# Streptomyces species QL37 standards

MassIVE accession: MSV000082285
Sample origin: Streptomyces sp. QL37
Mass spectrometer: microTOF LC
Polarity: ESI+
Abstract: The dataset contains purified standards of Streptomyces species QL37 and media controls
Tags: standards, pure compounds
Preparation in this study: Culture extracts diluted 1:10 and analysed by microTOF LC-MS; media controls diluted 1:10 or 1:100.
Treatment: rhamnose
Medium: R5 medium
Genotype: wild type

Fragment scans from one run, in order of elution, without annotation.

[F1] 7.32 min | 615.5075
115.084 1, 359.265 2, 373.287 42, 374.289 9, 375.277 2, 387.299 4, 388.303 4, 574.342 1, 594.410 1, 612.411 1, 615.508 100

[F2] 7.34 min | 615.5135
373.284 43, 374.279 8, 375.300 1, 387.302 9, 388.292 2, 470.709 1, 615.510 100

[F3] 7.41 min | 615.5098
373.285 43, 374.292 13, 375.301 2, 388.300 2, 431.277 2, 615.512 100

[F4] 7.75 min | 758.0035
408.761 4, 447.292 5, 541.360 4, 548.844 4, 685.473 4, 745.097 5, 753.717 4, 753.914 9, 754.118 7, 754.297 12, 754.510 15, 754.753 6, 755.487 6, 758.007 100

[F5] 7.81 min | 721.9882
117.084 5, 201.156 7, 382.897 6, 389.248 8, 468.292 8, 511.345 8, 620.424 7, 652.171 6, 665.438 6, 685.441 14, 719.103 5, 719.290 7, 719.526 5, 721.983 100

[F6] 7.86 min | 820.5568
228.811 4, 253.162 4, 433.280 4, 489.349 4, 784.027 5, 809.162 4, 809.534 4, 815.802 4, 816.577 6, 816.807 7, 817.062 5, 817.803 4, 818.151 7, 820.550 100

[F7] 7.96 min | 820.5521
433.283 3, 491.314 3, 584.381 4, 598.412 3, 681.498 4, 783.758 3, 784.272 3, 791.530 3, 803.536 3, 816.562 6, 816.822 3, 817.555 3, 818.397 3, 820.546 100

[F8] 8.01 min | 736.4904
375.239 4, 447.288 4, 540.364 3, 701.672 3, 709.481 4, 720.828 5, 724.494 3, 724.872 3, 728.978 3, 732.882 7, 733.285 6, 733.512 7, 733.992 5, 736.492 100

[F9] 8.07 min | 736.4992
440.964 23, 570.369 21, 577.867 22, 707.609 24, 722.944 22, 723.484 26, 724.510 25, 732.887 100, 733.094 93, 733.290 87, 733.495 65, 733.700 23, 733.958 24, 734.486 29

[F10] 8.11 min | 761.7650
397.246 3, 475.319 4, 589.372 3, 607.393 4, 613.404 3, 670.461 3, 693.444 3, 727.451 3, 735.898 3, 744.912 5, 745.101 6, 745.287 3, 758.520 5, 761.766 100

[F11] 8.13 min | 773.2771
461.804 7, 511.322 7, 650.414 9, 707.527 20, 708.516 12, 757.510 11, 762.013 8, 769.251 10, 770.908 17, 771.123 39, 771.319 32, 771.533 12, 771.696 7, 773.274 100

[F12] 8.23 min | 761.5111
300.994 7, 467.294 7, 555.856 7, 583.405 7, 621.421 7, 695.529 13, 715.892 8, 725.198 7, 725.491 8, 756.503 7, 757.496 10, 758.511 12, 759.539 8, 761.513 100

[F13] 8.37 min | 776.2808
555.372 4, 677.428 5, 761.764 4, 765.523 3, 772.777 4, 773.255 5, 773.523 5, 773.725 10, 773.922 12, 774.115 19, 774.322 20, 774.523 11, 774.725 11, 776.274 100

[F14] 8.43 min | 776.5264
739.759 4, 761.917 4, 765.135 4, 765.306 5, 765.507 4, 765.714 4, 773.531 6, 773.719 9, 773.929 21, 774.123 15, 774.322 21, 774.538 11, 774.720 10, 776.526 100

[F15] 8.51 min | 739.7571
633.430 5, 673.545 10, 727.292 7, 727.693 5, 728.992 5, 729.336 7, 735.909 8, 736.102 17, 736.291 24, 736.497 28, 736.700 21, 736.894 8, 737.093 15, 739.755 100

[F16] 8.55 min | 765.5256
518.339 3, 751.297 3, 751.715 3, 753.316 3, 753.516 5, 761.919 6, 762.113 8, 762.323 4, 762.534 6, 762.716 3, 762.918 6, 763.110 4, 763.518 4, 765.524 100

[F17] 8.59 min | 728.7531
397.278 4, 459.290 6, 540.844 5, 563.384 6, 685.446 19, 686.441 6, 706.652 4, 713.477 4, 714.229 4, 725.102 12, 725.474 4, 726.935 5, 727.099 24, 728.750 100

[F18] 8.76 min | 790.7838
446.282 2, 538.014 2, 563.377 2, 753.530 2, 754.517 3, 756.701 2, 773.930 4, 774.141 4, 776.535 3, 777.127 4, 777.319 3, 782.545 2, 786.143 3, 790.786 100

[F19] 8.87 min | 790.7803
549.356 3, 747.913 3, 762.281 3, 773.508 3, 773.745 5, 773.908 6, 774.120 3, 774.317 4, 774.537 3, 776.923 3, 777.101 5, 777.513 7, 788.904 5, 790.779 100

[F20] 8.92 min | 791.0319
591.372 4, 635.426 4, 754.489 4, 773.715 4, 773.909 8, 774.115 4, 776.923 6, 777.109 6, 777.725 6, 779.524 4, 779.776 4, 786.539 4, 787.659 4, 791.024 100

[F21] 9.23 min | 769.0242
701.573 8, 707.266 5, 739.696 5, 756.313 6, 757.325 5, 764.741 8, 765.127 9, 765.312 21, 765.521 15, 765.713 23, 765.913 21, 766.116 10, 766.303 7, 769.026 100

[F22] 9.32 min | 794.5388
179.114 2, 366.232 2, 389.264 2, 569.868 2, 607.408 2, 626.407 2, 765.497 2, 777.112 3, 777.312 4, 777.533 2, 783.522 2, 791.531 2, 792.314 2, 794.537 100

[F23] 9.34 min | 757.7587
395.265 5, 414.085 6, 627.918 5, 687.560 6, 723.458 7, 744.289 7, 745.300 7, 745.697 16, 747.902 8, 753.520 8, 753.951 7, 754.300 10, 754.505 9, 757.759 100
